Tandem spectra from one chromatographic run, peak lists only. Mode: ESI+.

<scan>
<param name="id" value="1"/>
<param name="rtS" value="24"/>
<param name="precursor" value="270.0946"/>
<mass_to_charge>119.0380 136.0609 137.0626 138.0921 162.0531 178.0706 180.0637 194.0797 234.0721 238.1152 252.0845 252.1224 268.1165 270.0944</mass_to_charge>
<height>2 100 8 2 2 6 11 2 2 2 3 2 2 58</height>
</scan>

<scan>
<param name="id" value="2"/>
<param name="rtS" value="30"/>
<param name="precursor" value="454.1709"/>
<mass_to_charge>120.0803 121.0834 127.0383 128.0408 131.0479 149.0595 166.0858 167.0894</mass_to_charge>
<height>100 8 47 3 4 6 79 9</height>
</scan>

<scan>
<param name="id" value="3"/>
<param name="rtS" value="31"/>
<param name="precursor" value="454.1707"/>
<mass_to_charge>103.0538 120.0803 121.0831 127.0384 128.0411 131.0488 149.0582 166.0858 167.0891 311.0730</mass_to_charge>
<height>2 100 10 68 6 5 6 83 10 2</height>
</scan>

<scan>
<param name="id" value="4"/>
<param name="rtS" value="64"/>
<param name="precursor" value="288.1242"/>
<mass_to_charge>84.0455 109.0249 138.0909 145.0318 172.0761 184.0744 185.0708 194.0808 200.1062 201.0515 217.1079 230.0798 244.0983 245.1029 270.1164 272.0900 286.1086 288.1227</mass_to_charge>
<height>9 7 6 15 9 6 7 8 5 5 6 6 46 9 9 5 8 100</height>
</scan>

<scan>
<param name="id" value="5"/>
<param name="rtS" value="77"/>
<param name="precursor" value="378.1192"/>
<mass_to_charge>120.0816 137.0626 152.0731 199.0596 205.0508 242.0805 254.0800 270.0749 285.1035 288.0905 319.1053 332.1071 360.1116 361.1065 378.1190</mass_to_charge>
<height>4 6 2 2 2 2 2 2 2 6 5 3 15 2 100</height>
</scan>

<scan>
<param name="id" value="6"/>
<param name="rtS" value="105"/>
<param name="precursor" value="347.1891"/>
<mass_to_charge>112.1114 123.0435 124.0476 137.0584 151.0410 151.0746 163.0333 165.0535 189.0555 222.1125 293.1843</mass_to_charge>
<height>7 100 8 9 7 4 7 20 5 35 12</height>
</scan>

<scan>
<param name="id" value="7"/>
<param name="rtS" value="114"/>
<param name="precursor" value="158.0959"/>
<mass_to_charge>91.0555 97.0079 115.0534 116.0609 117.0568 118.0603 128.0475 128.0634 130.0652 142.0624 143.0724 144.0763 156.0819 158.0969</mass_to_charge>
<height>4 3 10 6 13 2 3 3 6 14 100 8 5 18</height>
</scan>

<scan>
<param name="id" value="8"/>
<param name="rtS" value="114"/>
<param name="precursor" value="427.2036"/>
<mass_to_charge>135.0803 145.0284 146.0323 147.0771 175.0732 175.1105 177.0540 178.0579 187.1110 199.1114 201.1282 203.1070 229.1237 247.1329 248.1299 265.1432 343.1658 373.1782</mass_to_charge>
<height>3 15 3 4 6 6 100 10 7 4 5 7 7 7 5 21 14 3</height>
</scan>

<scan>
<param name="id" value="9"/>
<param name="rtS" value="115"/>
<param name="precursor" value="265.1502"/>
<mass_to_charge>89.0380 91.0538 105.0699 117.0335 119.0845 121.0637 131.0857 134.0356 135.0785 145.0278 145.0999 146.0309 147.0793 149.0596 161.0964 172.0890 177.0542 178.0579</mass_to_charge>
<height>2 3 4 20 3 3 2 4 4 93 3 12 4 21 3 3 100 9</height>
</scan>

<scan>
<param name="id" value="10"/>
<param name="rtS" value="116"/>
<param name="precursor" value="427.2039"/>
<mass_to_charge>145.0275 159.0805 159.1168 161.0956 167.1196 175.0729 177.0552 178.0574 189.0909 201.1266 203.1071 217.1220 229.1235 247.1327 248.1274 265.1439 343.1632 373.1815</mass_to_charge>
<height>15 4 4 4 5 4 100 11 5 6 7 4 4 8 7 24 14 4</height>
</scan>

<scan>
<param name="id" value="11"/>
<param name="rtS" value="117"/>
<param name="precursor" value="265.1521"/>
<mass_to_charge>89.0382 117.0332 119.0860 134.0354 145.0284 146.0318 149.0593 177.0543 178.0582</mass_to_charge>
<height>3 21 2 3 91 9 26 100 9</height>
</scan>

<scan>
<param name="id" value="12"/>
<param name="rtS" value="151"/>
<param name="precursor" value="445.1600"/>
<mass_to_charge>217.0639 234.0741 235.0746 253.0402 283.1065 284.1121 397.0878 445.1631</mass_to_charge>
<height>5 100 16 5 26 7 11 10</height>
</scan>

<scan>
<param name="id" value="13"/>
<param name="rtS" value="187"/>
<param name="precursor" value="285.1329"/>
<mass_to_charge>181.0741 182.0839 183.0900 193.0758 195.0913 206.0834 207.0916 208.0993 209.1068 219.0915 220.0984 221.1070 223.1224 233.1072 251.1177 252.1222 269.1285 270.1309</mass_to_charge>
<height>5 22 5 9 13 12 13 26 31 5 5 6 7 14 28 4 100 9</height>
</scan>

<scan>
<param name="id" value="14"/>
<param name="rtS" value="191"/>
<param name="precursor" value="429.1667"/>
<mass_to_charge>110.0716 195.0927 211.0864 212.0911 247.0839 261.1014 262.1024 278.1053 279.1093 302.1289 303.1263 327.1140 345.1239 393.1459 394.1459 411.1553 427.1530 429.1660</mass_to_charge>
<height>7 10 100 14 14 38 7 84 19 26 9 7 31 38 8 20 8 40</height>
</scan>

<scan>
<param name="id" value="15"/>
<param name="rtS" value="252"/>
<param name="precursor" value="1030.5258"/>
<mass_to_charge>86.0977 122.0960 127.0374 133.0490 145.0491 146.0582 163.0596 255.2130 295.0966 376.3051 394.3084 412.3138 1012.5159 1013.5181 1014.5261 1015.5201 1028.5089 1030.5234</mass_to_charge>
<height>1 2 1 1 1 1 1 2 1 1 2 1 10 6 2 1 3 100</height>
</scan>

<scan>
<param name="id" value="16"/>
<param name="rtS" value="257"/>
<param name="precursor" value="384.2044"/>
<mass_to_charge>136.0614 137.0601 151.0378 384.2040</mass_to_charge>
<height>100 26 3 21</height>
</scan>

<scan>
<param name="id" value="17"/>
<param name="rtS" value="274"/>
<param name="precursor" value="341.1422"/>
<mass_to_charge>129.0702 131.0478 137.0606 157.0637 162.0670 163.0755 174.0652 177.0529 177.0936 185.0979 189.0907 190.0937 202.0992 217.1219 255.0601 259.1696 260.1765 270.0883</mass_to_charge>
<height>7 19 31 11 11 42 8 7 10 7 100 13 11 7 7 88 12 9</height>
</scan>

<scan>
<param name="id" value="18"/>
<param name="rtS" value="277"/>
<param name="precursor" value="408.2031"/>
<mass_to_charge>123.0438 127.0373 136.0593 137.0586 149.0594 163.0742 203.1039 258.1719</mass_to_charge>
<height>86 23 34 100 53 40 24 18</height>
</scan>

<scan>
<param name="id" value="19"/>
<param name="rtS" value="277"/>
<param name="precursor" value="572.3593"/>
<mass_to_charge>136.0721 137.0594 138.0638 152.0565 166.0723 268.1029 278.0910 296.0997 297.1039 442.2469 572.3600</mass_to_charge>
<height>1 5 1 5 1 1 1 15 2 1 100</height>
</scan>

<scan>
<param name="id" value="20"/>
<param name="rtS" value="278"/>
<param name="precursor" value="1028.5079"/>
<mass_to_charge>1028.2870 1028.5085</mass_to_charge>
<height>1 100</height>
</scan>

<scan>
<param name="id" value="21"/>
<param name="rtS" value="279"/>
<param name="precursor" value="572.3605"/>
<mass_to_charge>120.0828 137.0584 138.0661 152.0564 163.0746 166.0728 184.0744 244.0893 278.0847 296.1001 297.0999 327.1199 359.1531 410.3052 569.2548 569.4010 570.3098 572.3592</mass_to_charge>
<height>2 6 1 9 1 1 3 1 2 18 4 1 2 1 1 1 2 100</height>
</scan>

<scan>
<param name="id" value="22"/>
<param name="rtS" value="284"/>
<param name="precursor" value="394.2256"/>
<mass_to_charge>105.0669 133.0669 137.0598 138.0609 165.0921 167.0661 258.1715 259.1713 270.1737 271.1767 394.2267</mass_to_charge>
<height>6 8 100 10 33 6 27 9 26 8 64</height>
</scan>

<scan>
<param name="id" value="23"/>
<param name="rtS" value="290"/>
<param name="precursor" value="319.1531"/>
<mass_to_charge>107.0485 121.0966 131.0855 137.0562 149.1325 159.1171 300.2335 319.1527</mass_to_charge>
<height>6 4 5 4 4 4 5 100</height>
</scan>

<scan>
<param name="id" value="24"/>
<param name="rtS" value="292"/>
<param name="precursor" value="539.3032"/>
<mass_to_charge>84.0817 86.0957 97.0278 115.0385 127.0362 133.0535 145.0491 163.0591 193.0885 225.1245 237.1334 243.1328 255.2139 256.2151 385.3081 435.2770 442.3700 443.3716</mass_to_charge>
<height>9 8 17 13 17 9 25 13 19 8 9 6 15 6 6 10 100 27</height>
</scan>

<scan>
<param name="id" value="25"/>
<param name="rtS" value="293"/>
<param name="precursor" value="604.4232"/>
<mass_to_charge>84.0826 95.0494 120.0811 127.0387 137.0591 161.1330 255.2077 275.1655 410.1350 435.2729 436.2833 547.3716 588.3621 602.2823 602.3315 604.4232</mass_to_charge>
<height>9 3 5 3 5 4 10 3 3 8 4 6 3 3 5 100</height>
</scan>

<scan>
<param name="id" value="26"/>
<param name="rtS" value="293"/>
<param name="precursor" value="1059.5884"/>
<mass_to_charge>86.0967 136.0758 243.1338 604.4250 609.3638 687.3350 1059.5872</mass_to_charge>
<height>2 1 1 1 1 1 100</height>
</scan>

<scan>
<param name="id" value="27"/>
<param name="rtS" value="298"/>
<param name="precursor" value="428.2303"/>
<mass_to_charge>135.0304 137.0597 138.0647 152.0568 153.0585 414.3406 428.2326</mass_to_charge>
<height>3 42 4 100 6 9 12</height>
</scan>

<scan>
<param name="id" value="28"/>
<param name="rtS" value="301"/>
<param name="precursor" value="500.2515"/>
<mass_to_charge>137.0594 138.0640 178.0722 179.0795 193.0875 224.0782 225.0806 452.1293 453.1376 498.2891 500.2523</mass_to_charge>
<height>46 5 57 4 7 100 10 6 4 12 26</height>
</scan>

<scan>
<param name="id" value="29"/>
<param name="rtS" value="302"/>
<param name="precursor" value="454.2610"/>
<mass_to_charge>136.0624 137.0598 138.0585 178.0858 179.0869 258.1691 454.2583</mass_to_charge>
<height>4 59 4 77 5 8 100</height>
</scan>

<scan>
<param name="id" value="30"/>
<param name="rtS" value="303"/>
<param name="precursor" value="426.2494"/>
<mass_to_charge>136.0618 137.0609 150.0777 151.0784 230.1726 424.2353 424.3270 426.2528</mass_to_charge>
<height>4 35 100 8 4 3 6 14</height>
</scan>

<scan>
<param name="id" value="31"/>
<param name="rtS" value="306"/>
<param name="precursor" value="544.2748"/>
<mass_to_charge>136.0614 137.0623 138.0627 151.0397 163.0754 181.0818 218.1399 219.1416 239.1008 239.1928 268.1025 412.1878 412.2360 413.2385 414.2441 541.3069</mass_to_charge>
<height>61 18 8 5 7 5 47 7 5 5 6 7 100 19 7 5</height>
</scan>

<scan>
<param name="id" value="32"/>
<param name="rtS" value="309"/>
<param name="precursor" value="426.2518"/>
<mass_to_charge>123.0662 136.0601 137.0596 138.0641 150.0777 151.0772 153.0427 179.1064 424.2471 426.2516</mass_to_charge>
<height>3 3 49 6 100 11 8 9 2 46</height>
</scan>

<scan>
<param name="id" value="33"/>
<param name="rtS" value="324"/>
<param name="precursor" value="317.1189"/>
<mass_to_charge>108.0184 136.0152 149.0602 154.0255 226.0643 234.2232 254.0577 255.0622 270.0523 271.0606 282.0529 283.0569 284.0629 285.0371 299.0565 300.0639 301.0710 315.0872</mass_to_charge>
<height>4 5 3 5 8 5 100 12 3 5 99 14 4 3 12 36 6 76</height>
</scan>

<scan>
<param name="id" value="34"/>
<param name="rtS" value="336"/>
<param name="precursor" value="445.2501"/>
<mass_to_charge>120.0817 121.0656 137.0599 138.0627 167.0730 169.0757 170.0800 193.0851 319.1903 442.2956 445.2502</mass_to_charge>
<height>5 6 91 11 7 100 6 24 18 8 71</height>
</scan>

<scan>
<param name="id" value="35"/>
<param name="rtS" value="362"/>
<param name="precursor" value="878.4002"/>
<mass_to_charge>308.1268 309.1301 326.1373 327.1402 593.2639</mass_to_charge>
<height>100 19 16 3 3</height>
</scan>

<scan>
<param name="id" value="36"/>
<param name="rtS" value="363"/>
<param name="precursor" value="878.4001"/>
<mass_to_charge>308.1266 309.1296 310.1339 326.1372 327.1396</mass_to_charge>
<height>100 20 4 13 3</height>
</scan>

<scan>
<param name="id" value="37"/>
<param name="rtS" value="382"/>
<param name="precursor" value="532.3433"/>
<mass_to_charge>137.0628 203.0530 258.2248 324.1974 338.2127 339.2170 340.2222 347.2214 352.2259 366.2445 371.2113 394.2694 529.3525 530.3470 532.3445</mass_to_charge>
<height>1 1 1 2 20 5 1 1 1 1 1 1 2 1 100</height>
</scan>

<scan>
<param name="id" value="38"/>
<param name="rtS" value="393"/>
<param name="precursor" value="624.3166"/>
<mass_to_charge>112.0754 227.0708 312.1604 313.1635 477.9914 540.0062 558.0158 622.0297</mass_to_charge>
<height>2 8 14 3 4 9 3 100</height>
</scan>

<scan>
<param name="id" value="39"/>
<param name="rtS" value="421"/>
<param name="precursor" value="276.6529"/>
<mass_to_charge>104.1061 105.0714 112.9906 122.0367 137.0596 175.0734 184.0749 198.9679 216.9803</mass_to_charge>
<height>9 6 6 8 100 5 12 5 10</height>
</scan>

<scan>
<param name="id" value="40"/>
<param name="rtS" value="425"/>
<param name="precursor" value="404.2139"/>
<mass_to_charge>131.0494 135.0434 137.0589 138.0627 145.0658 159.0406 163.0744 164.0800 169.0872 177.0912 181.0844 193.0862 195.1012 209.1141 261.1816 283.1653 343.1871 404.2129</mass_to_charge>
<height>18 8 100 13 11 12 43 13 7 13 10 5 5 6 13 7 16 18</height>
</scan>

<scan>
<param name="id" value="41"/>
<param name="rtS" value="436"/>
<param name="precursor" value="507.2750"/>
<mass_to_charge>98.9859 107.0861 121.1004 122.0357 123.1152 135.1175 137.0595 138.0628 151.0753 155.0091 163.0771 173.0192 179.0678 184.0718 265.2520 339.2899 340.2940 505.3052</mass_to_charge>
<height>4 3 3 3 3 6 100 10 4 12 3 5 9 6 5 93 10 4</height>
</scan>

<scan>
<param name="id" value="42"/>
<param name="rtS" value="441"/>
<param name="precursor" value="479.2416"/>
<mass_to_charge>137.0592 140.0689 145.1016 269.0806 270.0818 271.0878 310.3100 311.3132 479.2405</mass_to_charge>
<height>3 1 1 2 1 2 18 2 100</height>
</scan>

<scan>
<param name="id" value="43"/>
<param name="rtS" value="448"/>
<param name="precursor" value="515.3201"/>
<mass_to_charge>137.0572 184.0756 513.3542 515.3229</mass_to_charge>
<height>8 4 18 100</height>
</scan>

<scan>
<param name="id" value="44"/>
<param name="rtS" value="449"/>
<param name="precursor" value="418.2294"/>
<mass_to_charge>137.0598 146.0743 151.0750 152.0793 153.0816 177.0908 178.0958 191.1069 192.1090 205.1239 275.2018 276.2053 297.1817 357.2047 358.2025 418.2295</mass_to_charge>
<height>3 2 100 12 2 46 5 12 2 3 13 4 10 21 5 15</height>
</scan>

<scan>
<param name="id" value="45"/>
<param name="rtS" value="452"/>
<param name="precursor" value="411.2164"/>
<mass_to_charge>137.0605 138.0660 139.0635 151.0756 152.0786 155.0101 173.0205 177.0905 178.0920 191.1070 275.2002 299.1637 300.1628 313.2683 314.2830 411.2147</mass_to_charge>
<height>18 7 6 49 4 8 4 16 4 5 6 71 11 11 4 100</height>
</scan>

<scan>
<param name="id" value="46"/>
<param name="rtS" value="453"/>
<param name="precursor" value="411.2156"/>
<mass_to_charge>137.0591 138.0609 139.0655 151.0754 155.0141 177.0895 299.1613 300.1644 313.2741 317.1709 411.2172</mass_to_charge>
<height>30 8 6 34 6 7 42 8 22 5 100</height>
</scan>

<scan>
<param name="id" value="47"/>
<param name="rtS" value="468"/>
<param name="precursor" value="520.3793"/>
<mass_to_charge>137.0603 145.1035 184.0735 341.2070 392.2612 517.3750 518.4011 520.3785</mass_to_charge>
<height>7 4 18 4 3 4 4 100</height>
</scan>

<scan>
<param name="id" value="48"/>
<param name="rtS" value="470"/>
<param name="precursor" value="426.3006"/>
<mass_to_charge>134.0956 137.0592 151.0765 162.0963 177.0965 219.1540 290.2473 291.2544 302.2505 408.2885 426.3031</mass_to_charge>
<height>4 36 12 6 7 4 22 5 4 5 100</height>
</scan>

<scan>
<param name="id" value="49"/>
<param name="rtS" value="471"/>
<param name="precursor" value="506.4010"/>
<mass_to_charge>137.0601 282.2206 340.2279 350.2867 354.2429 355.2487 368.2559 369.2571 378.3110 394.2743 408.2932 420.3617 422.3060 423.3094 504.3846 506.3995</mass_to_charge>
<height>2 2 2 2 9 2 7 2 2 2 2 5 14 5 5 100</height>
</scan>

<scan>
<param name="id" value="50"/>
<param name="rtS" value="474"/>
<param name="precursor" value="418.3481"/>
<mass_to_charge>211.1332 212.1445 213.1499 226.1575 266.1902 267.1927 280.2068 281.2122 282.2191 284.2334 294.2232 306.2201 334.2575 348.2648 349.2746 350.2850 416.3351 418.3470</mass_to_charge>
<height>3 5 7 5 8 3 63 19 6 3 8 3 3 3 3 4 4 100</height>
</scan>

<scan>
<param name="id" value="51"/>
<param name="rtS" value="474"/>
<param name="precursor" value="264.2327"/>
<mass_to_charge>81.0342 86.0962 95.0490 112.0756 123.0770 124.1117 138.0897 152.1075 164.1033 166.1230 236.2354 264.2338</mass_to_charge>
<height>11 10 6 15 5 6 12 6 5 10 5 100</height>
</scan>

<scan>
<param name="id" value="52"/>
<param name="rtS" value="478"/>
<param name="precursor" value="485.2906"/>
<mass_to_charge>95.0502 137.0594 149.0587 177.0559 187.0759 189.0912 191.0707 199.0764 209.0585 227.0698 233.0800 254.0551 269.0822 270.0849 285.1151 289.2181 317.2109 449.2701</mass_to_charge>
<height>7 47 6 5 9 4 5 5 8 5 11 6 100 20 5 5 4 6</height>
</scan>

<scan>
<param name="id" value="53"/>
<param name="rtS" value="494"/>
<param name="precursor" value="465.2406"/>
<mass_to_charge>137.0598 463.2388</mass_to_charge>
<height>100 92</height>
</scan>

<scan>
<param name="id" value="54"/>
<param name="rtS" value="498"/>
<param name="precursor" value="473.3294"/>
<mass_to_charge>135.1183 137.0592 138.0607 147.1124 251.0468 252.0480 269.0587 277.2148 301.1445 307.1098 308.1147 319.2661 363.1735 364.1761 419.2342 455.3157 456.3112</mass_to_charge>
<height>10 100 8 5 76 9 5 5 5 91 13 8 92 12 11 10 7</height>
</scan>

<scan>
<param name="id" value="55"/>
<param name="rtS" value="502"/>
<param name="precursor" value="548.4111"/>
<mass_to_charge>123.0546 137.0600 545.3015 548.4111</mass_to_charge>
<height>9 6 2 100</height>
</scan>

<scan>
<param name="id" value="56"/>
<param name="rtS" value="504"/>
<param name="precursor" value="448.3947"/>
<mass_to_charge>137.0595 226.1563 233.1956 280.2073 282.2264 296.2360 297.2459 308.2383 310.2544 311.2549 312.2687 313.2688 336.2837 364.3015 365.3073 378.3182 446.3790 448.3953</mass_to_charge>
<height>4 2 3 3 4 8 2 4 12 4 3 2 2 25 9 4 3 100</height>
</scan>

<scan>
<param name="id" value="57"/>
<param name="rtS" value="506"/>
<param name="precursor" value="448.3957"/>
<mass_to_charge>137.0601 242.1872 283.2250 296.2377 308.2329 310.2551 313.2099 331.2194 364.3020 365.3102 378.3129 446.3818 448.3939</mass_to_charge>
<height>8 4 7 4 7 24 4 6 20 12 6 5 100</height>
</scan>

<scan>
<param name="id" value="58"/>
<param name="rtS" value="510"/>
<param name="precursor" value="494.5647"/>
<mass_to_charge>89.0606 90.0668 133.0852 137.0591 151.0778 177.1148 195.1233 283.1786 492.3125 492.5343 494.5685</mass_to_charge>
<height>11 4 7 12 3 4 3 8 7 3 100</height>
</scan>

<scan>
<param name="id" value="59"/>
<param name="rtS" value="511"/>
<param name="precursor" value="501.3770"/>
<mass_to_charge>137.0585 203.0555 498.3605 499.3738 501.3772</mass_to_charge>
<height>6 4 11 5 100</height>
</scan>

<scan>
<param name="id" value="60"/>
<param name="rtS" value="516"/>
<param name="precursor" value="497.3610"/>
<mass_to_charge>135.1161 137.0588 145.0252 177.0551 177.1185 203.0537 242.2841 263.1967 331.2640 347.2203 379.2892 481.3336 482.3404 483.3464 494.5663 495.3513 495.5707 497.3582</mass_to_charge>
<height>5 13 2 8 2 5 4 3 4 6 3 11 5 2 100 3 52 25</height>
</scan>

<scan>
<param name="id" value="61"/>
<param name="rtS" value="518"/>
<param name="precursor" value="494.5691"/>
<mass_to_charge>135.1196 137.0573 177.0530 242.2857 331.2635 481.3322 492.5628 494.5680</mass_to_charge>
<height>2 4 5 3 3 5 2 100</height>
</scan>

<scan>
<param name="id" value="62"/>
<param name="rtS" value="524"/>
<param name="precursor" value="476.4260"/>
<mass_to_charge>137.0581 307.1073 324.2709 338.2900 350.2850 392.3333 393.3334 420.3675 476.4259</mass_to_charge>
<height>4 3 7 11 3 18 7 5 100</height>
</scan>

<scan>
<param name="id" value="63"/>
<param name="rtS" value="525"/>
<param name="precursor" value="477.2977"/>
<mass_to_charge>137.0589 151.0745 270.2188 281.1150 282.2181 311.2589 324.2685 336.2713 337.2172 338.2803 339.2815 350.2847 364.3085 365.1042 392.3332 393.3311 420.3643 477.2982</mass_to_charge>
<height>17 12 7 8 10 5 15 9 7 16 5 7 7 5 16 7 7 100</height>
</scan>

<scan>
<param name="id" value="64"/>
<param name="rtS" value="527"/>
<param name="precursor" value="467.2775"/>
<mass_to_charge>151.0750 177.0918 191.1040 242.2863 355.2243 467.2785</mass_to_charge>
<height>20 10 12 14 30 100</height>
</scan>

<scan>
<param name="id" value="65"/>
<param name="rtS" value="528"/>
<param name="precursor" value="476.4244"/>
<mass_to_charge>137.0585 151.0735 199.1485 251.0469 310.2508 324.2748 325.2718 338.2902 339.2946 350.2943 392.3307 473.2970 476.4244</mass_to_charge>
<height>6 6 5 5 6 5 4 9 4 7 8 4 100</height>
</scan>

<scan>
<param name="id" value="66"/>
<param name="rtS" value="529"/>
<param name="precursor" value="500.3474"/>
<mass_to_charge>135.1171 137.0596 145.0298 155.1404 177.0545 178.0572 197.1516 203.0527 203.1011 263.1977 331.2633 347.2917 425.2716 481.3324 483.3475 484.3496 497.3638 498.3649</mass_to_charge>
<height>9 63 27 6 100 7 7 12 4 4 12 4 5 15 20 6 5 4</height>
</scan>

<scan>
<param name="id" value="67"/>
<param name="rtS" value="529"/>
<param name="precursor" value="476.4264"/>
<mass_to_charge>137.0593 151.0757 324.2686 338.2841 350.2875 392.3312 420.3692 474.4054 476.4260</mass_to_charge>
<height>15 6 8 20 5 12 5 6 100</height>
</scan>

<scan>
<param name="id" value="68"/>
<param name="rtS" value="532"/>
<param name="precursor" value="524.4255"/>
<mass_to_charge>127.0395 187.1373 268.2111 350.2846 359.2632 365.1048 372.2696 386.2402 386.2876 387.2939 440.3253 441.3360 454.3523 522.4119 522.5955 524.4249</mass_to_charge>
<height>2 3 3 4 2 5 4 3 8 3 4 3 3 5 18 100</height>
</scan>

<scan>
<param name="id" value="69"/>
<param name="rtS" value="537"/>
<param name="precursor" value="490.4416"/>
<mass_to_charge>137.0605 151.0786 242.2850 336.2733 338.2837 339.2845 350.2843 352.3027 353.3021 365.1000 378.3160 406.3492 407.3508 420.3652 421.3700 488.4290 490.4423</mass_to_charge>
<height>3 2 2 3 8 2 3 7 5 3 2 9 7 4 3 6 100</height>
</scan>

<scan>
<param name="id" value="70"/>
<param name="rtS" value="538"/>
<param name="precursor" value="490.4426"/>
<mass_to_charge>242.2854 268.2067 270.3234 282.2155 284.2432 285.2403 324.2562 336.2715 338.2833 350.2809 352.3019 353.3019 364.2923 378.3119 406.3456 407.3535 420.3627 490.4427</mass_to_charge>
<height>4 3 3 3 2 2 2 3 5 4 8 3 2 5 10 6 6 100</height>
</scan>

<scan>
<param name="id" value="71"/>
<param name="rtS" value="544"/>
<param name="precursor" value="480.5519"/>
<mass_to_charge>137.0599 203.0538 254.2829 258.2843 365.1028 478.3071 480.5509</mass_to_charge>
<height>6 6 6 6 7 4 100</height>
</scan>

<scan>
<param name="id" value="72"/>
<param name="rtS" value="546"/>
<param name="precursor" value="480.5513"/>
<mass_to_charge>135.1138 137.0582 254.2854 365.1093 464.5163 480.5515</mass_to_charge>
<height>5 10 8 9 5 100</height>
</scan>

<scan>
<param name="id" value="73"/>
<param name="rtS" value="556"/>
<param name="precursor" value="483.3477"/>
<mass_to_charge>109.1029 135.1175 137.0596 137.1286 138.0626 155.1443 254.2836 265.2142 277.2204 291.2282 347.2961 365.1054 480.5534 481.3706 481.5559 483.3434</mass_to_charge>
<height>3 4 100 3 8 3 2 2 2 3 2 3 33 3 19 2</height>
</scan>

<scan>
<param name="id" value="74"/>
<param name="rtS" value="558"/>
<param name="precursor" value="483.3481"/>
<mass_to_charge>135.1172 137.0594 138.0631 155.1434 179.0682 254.2857 365.1101 464.5190 480.2759 480.5528 481.3661 481.5539</mass_to_charge>
<height>8 100 9 4 3 5 4 7 4 82 3 34</height>
</scan>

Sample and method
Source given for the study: food metagenome
MS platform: maXis
Study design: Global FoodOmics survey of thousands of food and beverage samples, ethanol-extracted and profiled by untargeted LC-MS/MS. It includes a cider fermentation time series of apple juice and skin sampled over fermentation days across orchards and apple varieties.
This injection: method: C18 reverse phase, positive ESI, maXis Impact HD; material: food; extract: ethanol-water
Title: GFOP - Food - Plate1-26;28
